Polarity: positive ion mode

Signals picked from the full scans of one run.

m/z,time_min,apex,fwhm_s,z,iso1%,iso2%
527.539,15.79,6.3e1,8,-,-,-
149.022,15.79,6.0e1,18,-,-,-
688.665,15.79,5.5e1,17,-,-,-
514.523,15.79,4.4e1,10,-,-,-
678.677,15.79,4.2e1,5,-,-,-
525.510,15.80,1.4e2,21,-,-,-
498.497,15.80,1.4e2,6,-,-,-
464.401,15.80,1.0e2,7,-,-,-
481.438,15.80,1.0e2,15,-,-,-
469.433,15.80,9.0e1,5,-,-,-
616.464,15.80,7.9e1,15,-,-,-
686.583,15.80,7.8e1,5,-,-,-
790.592,15.80,6.7e1,10,-,-,-
394.338,15.80,6.2e1,6,-,-,-
406.327,15.80,4.6e1,9,-,-,-
458.465,15.80,3.4e1,4,-,-,-
573.474,15.80,1.4e2,4,-,-,-
565.538,15.80,1.3e2,9,-,-,-
335.274,15.80,1.0e2,5,-,-,-
473.359,15.80,9.4e1,13,-,-,-
501.399,15.80,9.4e1,14,-,-,-
448.366,15.80,7.4e1,15,-,-,-
684.588,15.80,7.1e1,6,-,-,-
582.477,15.80,5.6e1,5,-,-,-
361.246,15.80,4.2e1,7,-,-,-
151.948,15.80,3.4e1,6,-,-,-
549.505,15.81,1.5e2,28,-,-,-
511.489,15.81,1.3e2,14,-,-,-
477.404,15.81,1.2e2,18,-,-,-
646.611,15.81,9.3e1,27,-,-,-
569.463,15.81,7.6e1,9,-,-,-
676.648,15.81,6.5e1,8,-,-,-
458.357,15.81,4.3e1,7,-,-,-
361.252,15.81,4.1e1,11,-,-,-
677.666,15.81,3.5e1,5,-,-,-
531.452,15.82,1.3e2,8,-,-,-
561.507,15.82,1.1e2,13,-,-,-
620.598,15.82,1.0e2,11,-,-,-
470.452,15.82,9.8e1,6,-,-,-
363.270,15.82,9.7e1,9,-,-,-
650.638,15.82,9.6e1,7,-,-,-
567.558,15.82,8.5e1,6,-,-,-
746.561,15.82,8.2e1,23,-,-,-
434.358,15.82,6.5e1,8,-,-,-
644.475,15.82,5.4e1,4,-,-,-
617.473,15.82,5.3e1,8,-,-,-
637.645,15.82,5.0e1,7,-,-,-
535.491,15.83,1.4e2,21,-,-,-
558.491,15.83,1.3e2,21,-,-,-
539.530,15.83,1.2e2,7,-,-,-
438.377,15.83,1.2e2,6,-,-,-
584.491,15.83,1.2e2,41,-,-,-
615.508,15.83,1.2e2,3,-,-,-
613.506,15.83,8.6e1,7,-,-,-
703.541,15.83,7.6e1,16,-,-,-
273.164,15.83,6.4e1,5,-,-,-
336.287,15.83,4.8e1,4,-,-,-
482.818,15.83,4.4e1,7,-,-,-
322.291,15.83,3.9e1,9,-,-,-
423.354,15.84,1.3e2,7,-,-,-
504.444,15.84,1.1e2,14,-,-,-
396.331,15.84,1.1e2,10,-,-,-
619.560,15.84,9.0e1,5,-,-,-
541.433,15.84,8.4e1,4,-,-,-
527.526,15.84,7.3e1,8,-,-,-
647.591,15.84,6.9e1,5,-,-,-
533.363,15.84,6.8e1,21,-,-,-
420.341,15.84,4.8e1,13,-,-,-
621.431,15.84,4.6e1,6,-,-,-
387.268,15.84,4.5e1,5,-,-,-
442.434,15.84,4.3e1,3,-,-,-
678.250,15.84,4.1e1,8,-,-,-
795.542,15.84,3.8e1,5,-,-,-
525.501,15.85,1.3e2,4,-,-,-
363.264,15.85,1.2e2,8,-,-,-
527.431,15.85,1.2e2,5,-,-,-
410.344,15.85,1.2e2,4,-,-,-
451.381,15.85,1.1e2,15,-,-,-
636.619,15.85,9.6e1,5,-,-,-
411.358,15.85,9.5e1,3,-,-,-
599.511,15.85,8.8e1,3,-,-,-
621.594,15.85,8.0e1,12,-,-,-
380.313,15.85,7.9e1,8,-,-,-
486.382,15.85,6.9e1,15,-,-,-
409.349,15.85,6.9e1,6,-,-,-
714.577,15.85,6.7e1,15,-,-,-
407.324,15.85,5.6e1,5,-,-,-
678.667,15.85,5.5e1,4,-,-,-
486.497,15.85,4.8e1,5,-,-,-
432.354,15.85,3.4e1,7,-,-,-
602.549,15.85,1.2e2,4,-,-,-
559.485,15.85,1.2e2,11,-,-,-
577.543,15.85,1.1e2,23,-,-,-
656.553,15.85,1.0e2,12,-,-,-
597.501,15.85,9.0e1,4,-,-,-
582.582,15.85,8.2e1,10,-,-,-
489.335,15.85,6.1e1,3,-,-,-
673.559,15.85,5.9e1,6,-,-,-
669.552,15.85,5.6e1,4,-,-,-
245.878,15.85,4.1e1,3,-,-,-
402.281,15.85,4.0e1,6,-,-,-
586.504,15.86,1.5e2,4,-,-,-
527.420,15.86,1.2e2,6,-,-,-
579.554,15.86,1.1e2,7,-,-,-
583.462,15.86,7.1e1,7,-,-,-
391.282,15.86,7.0e1,10,-,-,-
674.635,15.86,7.0e1,4,-,-,-
375.269,15.86,6.7e1,3,-,-,-
249.181,15.86,3.5e1,5,-,-,-
467.416,15.87,1.0e2,8,-,-,-
585.487,15.87,9.4e1,6,-,-,-
476.408,15.87,8.5e1,23,-,-,-
555.561,15.87,6.2e1,10,-,-,-
313.237,15.87,5.7e1,8,-,-,-
367.306,15.87,5.7e1,4,-,-,-
707.495,15.87,4.4e1,6,-,-,-
575.401,15.87,4.2e1,3,-,-,-
406.924,15.88,1.3e2,8,-,-,-
545.467,15.88,1.3e2,24,-,-,-
543.434,15.88,1.2e2,5,-,-,-
512.407,15.88,1.1e2,7,-,-,-
396.327,15.88,1.1e2,4,-,-,-
464.407,15.88,9.3e1,9,-,-,-
462.389,15.88,8.3e1,4,-,-,-
349.273,15.88,8.1e1,6,-,-,-
186.979,15.88,7.5e1,12,-,-,-
339.265,15.88,7.0e1,10,-,-,-
408.347,15.88,6.4e1,5,-,-,-
500.405,15.88,6.3e1,8,-,-,-
641.529,15.88,6.3e1,4,-,-,-
514.413,15.88,6.2e1,5,-,-,-
460.367,15.88,5.3e1,9,-,-,-
398.354,15.88,4.5e1,4,-,-,-
407.933,15.88,3.5e1,5,-,-,-
495.457,15.89,1.2e2,14,-,-,-
468.443,15.89,1.2e2,7,-,-,-
542.426,15.89,1.2e2,5,-,-,-
518.454,15.89,1.2e2,7,-,-,-
357.254,15.89,1.1e2,22,-,-,-
351.265,15.89,9.1e1,11,-,-,-
425.369,15.89,8.5e1,13,-,-,-
555.449,15.89,8.1e1,8,-,-,-
605.568,15.89,8.0e1,7,-,-,-
455.423,15.89,7.2e1,3,-,-,-
541.546,15.89,6.9e1,12,-,-,-
513.512,15.89,6.8e1,9,-,-,-
747.563,15.89,5.9e1,10,-,-,-
291.250,15.89,5.4e1,8,-,-,-
710.636,15.89,4.4e1,8,-,-,-
760.570,15.89,4.2e1,16,-,-,-
337.246,15.89,3.7e1,4,-,-,-
834.593,15.89,3.7e1,7,-,-,-
498.493,15.90,1.5e2,30,1,49,-
535.488,15.90,1.4e2,7,-,-,-
594.575,15.90,1.4e2,9,-,-,-
556.457,15.90,1.4e2,4,-,-,-
620.581,15.90,1.3e2,5,-,-,-
461.371,15.90,1.0e2,8,-,-,-
612.528,15.90,1.0e2,9,-,-,-
632.593,15.90,9.7e1,12,-,-,-
621.584,15.90,8.5e1,3,-,-,-
488.393,15.90,8.0e1,12,-,-,-
397.336,15.90,7.2e1,20,-,-,-
595.499,15.90,6.5e1,5,-,-,-
407.332,15.90,6.1e1,9,-,-,-
676.658,15.90,5.7e1,9,-,-,-
660.487,15.90,5.5e1,10,-,-,-
581.460,15.90,5.1e1,4,-,-,-
149.953,15.90,4.7e1,5,-,-,-
485.478,15.90,4.7e1,6,-,-,-
666.666,15.90,4.7e1,8,-,-,-
704.527,15.90,4.4e1,4,-,-,-
556.578,15.90,4.0e1,3,-,-,-
702.681,15.90,3.5e1,6,-,-,-
561.498,15.91,1.3e2,9,-,-,-
615.506,15.91,1.2e2,4,-,-,-
452.390,15.91,1.2e2,4,-,-,-
379.299,15.91,1.0e2,17,-,-,-
648.627,15.91,9.2e1,12,-,-,-
616.469,15.91,8.2e1,3,-,-,-
597.490,15.91,8.1e1,7,-,-,-
644.595,15.91,7.4e1,9,-,-,-
434.350,15.91,5.5e1,3,-,-,-
352.292,15.91,5.2e1,6,-,-,-
512.398,15.91,1.0e2,4,-,-,-
335.270,15.91,1.0e2,5,-,-,-
466.417,15.92,1.3e2,3,-,-,-
451.385,15.92,1.1e2,5,-,-,-
366.305,15.92,1.0e2,12,-,-,-
419.325,15.92,7.0e1,19,-,-,-
446.340,15.92,6.9e1,12,-,-,-
638.646,15.92,6.2e1,5,-,-,-
354.288,15.92,6.1e1,5,-,-,-
569.571,15.92,6.1e1,2,-,-,-
102.088,15.92,5.6e1,4,-,-,-
368.296,15.92,5.3e1,6,-,-,-
426.388,15.92,5.0e1,6,-,-,-
405.316,15.92,4.5e1,5,-,-,-
435.351,15.93,1.0e2,4,-,-,-
483.451,15.93,1.0e2,13,-,-,-
377.286,15.93,8.5e1,6,-,-,-
422.361,15.93,7.7e1,9,-,-,-
394.338,15.93,6.3e1,11,-,-,-
745.567,15.93,4.4e1,5,-,-,-
788.609,15.93,4.4e1,6,-,-,-
567.434,15.93,4.3e1,4,-,-,-
533.472,15.94,1.4e2,8,-,-,-
438.384,15.94,1.3e2,4,-,-,-
421.344,15.94,1.1e2,32,-,-,-
544.473,15.94,1.1e2,27,-,-,-
499.392,15.94,1.0e2,14,-,-,-
443.329,15.94,9.8e1,12,-,-,-
411.352,15.94,9.4e1,7,-,-,-
540.433,15.94,8.5e1,14,-,-,-
413.361,15.94,4.6e1,3,-,-,-
553.543,15.95,1.3e2,3,-,-,-
452.396,15.95,1.3e2,10,-,-,-
559.474,15.95,1.2e2,7,-,-,-
628.537,15.95,1.2e2,6,-,-,-
144.980,15.95,1.1e2,5,-,-,-
575.522,15.95,1.1e2,15,-,-,-
584.489,15.95,1.0e2,6,-,-,-
450.389,15.95,9.7e1,13,-,-,-
502.421,15.95,8.5e1,10,-,-,-
624.635,15.95,7.2e1,6,-,-,-
415.297,15.95,6.7e1,5,-,-,-
499.500,15.95,5.2e1,3,-,-,-
412.376,15.95,5.2e1,4,-,-,-
718.712,15.95,3.5e1,9,-,-,-
490.419,15.96,1.2e2,18,-,-,-
636.618,15.96,1.0e2,5,-,-,-
599.505,15.96,9.0e1,4,-,-,-
448.374,15.96,7.4e1,10,-,-,-
651.593,15.96,7.2e1,5,-,-,-
429.315,15.96,6.9e1,7,-,-,-
483.357,15.96,6.5e1,4,-,-,-
407.325,15.96,5.1e1,6,-,-,-
363.269,15.96,1.2e2,8,-,-,-
449.370,15.96,1.2e2,13,-,-,-
437.368,15.96,1.1e2,32,-,-,-
642.562,15.96,9.5e1,5,-,-,-
433.345,15.96,9.5e1,11,-,-,-
468.377,15.96,8.8e1,4,-,-,-
595.602,15.96,5.1e1,5,-,-,-
521.471,15.97,1.4e2,18,-,-,-
511.495,15.97,1.1e2,5,-,-,-
585.492,15.97,1.1e2,6,-,-,-
516.440,15.97,8.5e1,3,-,-,-
700.551,15.97,7.7e1,7,-,-,-
354.282,15.97,7.0e1,15,-,-,-
712.626,15.97,6.4e1,6,-,-,-
555.560,15.97,6.3e1,15,-,-,-
273.165,15.97,6.3e1,7,-,-,-
402.293,15.97,4.7e1,5,-,-,-
485.489,15.97,4.0e1,8,-,-,-
598.516,15.98,1.1e2,7,-,-,-
461.375,15.98,1.1e2,10,-,-,-
501.402,15.98,1.0e2,14,-,-,-
436.375,15.98,9.8e1,8,-,-,-
746.564,15.98,8.5e1,12,-,-,-
408.354,15.98,7.0e1,16,-,-,-
664.649,15.98,6.4e1,5,-,-,-
444.345,15.98,6.1e1,6,-,-,-
336.293,15.98,5.7e1,8,-,-,-
403.303,15.98,4.1e1,10,-,-,-
791.596,15.98,3.9e1,4,-,-,-
471.462,15.98,3.9e1,5,-,-,-
565.533,15.99,1.4e2,7,-,-,-
539.526,15.99,1.3e2,9,-,-,-
424.362,15.99,1.3e2,21,-,-,-
525.509,15.99,1.3e2,5,-,-,-
586.519,15.99,1.3e2,6,-,-,-
495.456,15.99,1.3e2,9,-,-,-
492.443,15.99,1.2e2,10,-,-,-
490.421,15.99,8.7e1,3,-,-,-
541.435,15.99,8.5e1,7,-,-,-
619.577,15.99,7.1e1,4,-,-,-
291.249,15.99,5.7e1,19,-,-,-
704.702,15.99,4.5e1,6,-,-,-
717.600,15.99,4.4e1,5,-,-,-
741.609,15.99,3.4e1,4,-,-,-
658.510,16.00,1.5e2,23,-,-,-
547.491,16.00,1.3e2,5,-,-,-
459.348,16.00,1.2e2,29,-,-,-
543.444,16.00,1.2e2,6,-,-,-
603.543,16.00,1.1e2,3,-,-,-
596.598,16.00,8.3e1,4,-,-,-
341.278,16.00,7.5e1,26,-,-,-
474.379,16.00,6.5e1,5,-,-,-
511.385,16.00,6.0e1,3,-,-,-
644.483,16.00,5.0e1,4,-,-,-
707.486,16.00,4.7e1,3,-,-,-
704.524,16.00,4.0e1,5,-,-,-
492.437,16.01,1.2e2,17,-,-,-
584.499,16.01,1.1e2,4,-,-,-
589.530,16.01,1.1e2,7,-,-,-
514.529,16.01,5.0e1,7,-,-,-
742.651,16.01,4.2e1,5,-,-,-
428.402,16.01,4.0e1,5,-,-,-
549.495,16.02,1.4e2,7,-,-,-
606.581,16.02,1.4e2,8,-,-,-
518.455,16.02,1.3e2,19,-,-,-
577.537,16.02,1.2e2,30,-,-,-
462.386,16.02,7.2e1,3,-,-,-
611.504,16.02,6.3e1,3,-,-,-
660.630,16.02,6.2e1,4,-,-,-
514.411,16.02,5.1e1,6,-,-,-
327.254,16.02,5.0e1,9,-,-,-
479.422,16.02,1.2e2,26,-,-,-
567.558,16.02,1.1e2,10,-,-,-
483.457,16.02,9.7e1,13,-,-,-
710.637,16.02,4.2e1,6,-,-,-
442.436,16.02,3.8e1,4,-,-,-
466.410,16.03,1.4e2,3,-,-,-
591.557,16.03,1.2e2,13,-,-,-
501.405,16.03,1.1e2,13,-,-,-
473.364,16.03,1.1e2,4,-,-,-
659.518,16.03,8.2e1,5,-,-,-
352.298,16.03,6.6e1,5,-,-,-
282.279,16.03,4.7e1,3,-,-,-
384.340,16.03,3.6e1,3,-,-,-
512.507,16.04,1.3e2,23,-,-,-
602.546,16.04,1.3e2,6,-,-,-
543.437,16.04,1.2e2,3,-,-,-
634.612,16.04,1.1e2,30,-,-,-
616.564,16.04,1.0e2,14,-,-,-
516.431,16.04,8.8e1,10,-,-,-
664.659,16.04,6.9e1,6,-,-,-
523.488,16.05,1.5e2,12,-,-,-
507.459,16.05,1.4e2,5,-,-,-
533.464,16.05,1.4e2,7,-,-,-
606.589,16.05,1.3e2,2,-,-,-
558.482,16.05,1.2e2,28,-,-,-
622.609,16.05,1.2e2,18,-,-,-
460.371,16.05,6.8e1,7,-,-,-
407.332,16.05,6.4e1,16,-,-,-
695.563,16.05,4.7e1,4,-,-,-
588.408,16.05,4.3e1,5,-,-,-
482.834,16.05,4.3e1,4,-,-,-
417.320,16.05,3.9e1,4,-,-,-
335.273,16.06,1.3e2,18,-,-,-
475.390,16.06,1.2e2,34,-,-,-
612.518,16.06,1.2e2,11,-,-,-
594.587,16.06,1.2e2,4,1,62,-
353.284,16.06,1.0e2,54,-,-,-
443.334,16.06,9.5e1,3,-,-,-
489.329,16.06,8.5e1,6,-,-,-
541.427,16.06,7.9e1,5,-,-,-
471.360,16.06,7.9e1,33,-,-,-
375.267,16.06,7.1e1,35,-,-,-
654.569,16.06,7.0e1,7,-,-,-
663.443,16.06,4.7e1,4,-,-,-
406.336,16.06,4.6e1,8,-,-,-
702.680,16.06,4.2e1,6,-,-,-
551.527,16.07,1.2e2,5,-,-,-
581.565,16.07,1.2e2,5,-,-,-
559.482,16.07,1.1e2,17,-,-,-
489.406,16.07,1.1e2,6,-,-,-
354.288,16.07,7.5e1,4,-,-,-
409.347,16.07,7.1e1,7,-,-,-
397.333,16.07,6.6e1,5,-,-,-
486.379,16.07,6.4e1,4,-,-,-
141.986,16.07,5.4e1,5,-,-,-
293.277,16.07,4.2e1,4,-,-,-
456.358,16.07,3.7e1,4,-,-,-
423.351,16.07,1.3e2,5,-,-,-
553.536,16.07,1.2e2,8,-,-,-
662.641,16.07,8.5e1,9,-,-,-
513.501,16.07,7.6e1,6,-,-,-
631.590,16.07,7.4e1,4,-,-,-
619.463,16.07,6.5e1,4,-,-,-
728.577,16.07,5.9e1,11,-,-,-
243.882,16.07,5.1e1,18,-,-,-
412.379,16.07,4.9e1,7,-,-,-
482.819,16.07,4.3e1,6,-,-,-
382.329,16.07,3.5e1,11,-,-,-
509.469,16.08,1.5e2,40,-,-,-
503.417,16.08,1.2e2,17,-,-,-
608.596,16.08,1.2e2,32,-,-,-
716.538,16.08,5.1e1,6,-,-,-
312.316,16.08,4.6e1,6,-,-,-
652.669,16.08,4.4e1,7,-,-,-
625.633,16.08,4.1e1,3,-,-,-
430.320,16.08,3.7e1,7,-,-,-
426.389,16.09,1.4e2,3,-,-,-
441.361,16.09,1.4e2,7,-,-,-
480.432,16.09,1.4e2,6,-,-,-
438.381,16.09,1.2e2,7,-,-,-
365.282,16.09,1.1e2,39,-,-,-
553.399,16.09,1.1e2,5,-,-,-
619.581,16.09,7.7e1,3,-,-,-
699.579,16.09,7.0e1,3,-,-,-
542.547,16.09,6.3e1,3,-,-,-
486.490,16.09,4.3e1,9,-,-,-
546.484,16.10,1.4e2,18,-,-,-
481.437,16.10,1.2e2,19,-,-,-
646.601,16.10,1.0e2,7,-,-,-
714.589,16.10,7.8e1,5,-,-,-
367.296,16.10,7.4e1,4,-,-,-
457.343,16.10,7.0e1,47,-,-,-
